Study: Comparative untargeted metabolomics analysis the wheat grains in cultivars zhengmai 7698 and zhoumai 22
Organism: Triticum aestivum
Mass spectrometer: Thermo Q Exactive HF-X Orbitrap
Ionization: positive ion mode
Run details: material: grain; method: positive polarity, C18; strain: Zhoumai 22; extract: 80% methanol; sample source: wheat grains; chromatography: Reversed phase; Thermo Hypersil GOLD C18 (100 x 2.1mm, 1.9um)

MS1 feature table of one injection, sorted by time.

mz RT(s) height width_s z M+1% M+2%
251.0308 75 1.6e8 3 1 6 15
213.0750 75 7.8e7 3 1 7 8
292.9340 75 3.4e7 2 - - -
280.8186 75 3.0e7 2 - - -
465.0409 75 2.9e7 3 1 15 14
208.9726 76 2.6e8 4 1 5 15
189.1599 76 2.3e8 3 1 9 -
112.8960 76 6.6e7 3 - - -
378.9820 76 4.1e7 3 1 8 22
175.1190 76 7.8e8 3 1 7 -
381.0789 76 5.6e8 5 1 14 7
171.0167 76 1.3e8 4 1 5 8
212.8520 76 7.2e7 4 - - -
198.1240 76 5.1e7 2 1 8 -
156.0769 76 3.8e7 6 1 7 -
133.0608 77 3.1e8 4 1 5 -
174.8961 77 3.8e7 4 - - -
222.0294 78 5.0e7 4 1 5 8
184.0734 78 2.5e8 4 1 5 1
147.0764 78 8.5e7 4 1 6 -
134.0449 78 5.0e7 4 1 5 -
309.0582 78 4.2e7 4 1 10 6
296.0658 79 3.6e8 3 1 9 7
219.0268 79 3.5e7 5 1 8 10
258.1099 79 1.2e9 3 1 10 1
104.1073 79 8.5e8 3 1 0 -
221.1861 79 1.7e8 4 1 11 -
130.0500 79 1.5e8 4 1 6 -
105.1107 79 6.5e7 4 1 3 -
221.0424 79 3.8e7 3 - - -
189.1348 79 3.4e7 3 1 7 -
280.0922 79 2.9e7 3 - - -
148.0604 80 2.9e8 3 1 6 -
184.0640 80 1.2e8 4 1 5 6
222.0199 80 9.8e7 3 1 5 7
375.1891 80 3.9e7 2 1 17 -
156.0421 81 3.0e8 2 1 5 9
119.0836 81 8.6e7 4 1 5 -
352.2442 81 5.0e7 2 1 16 -
118.0862 81 2.0e10 4 1 5 1
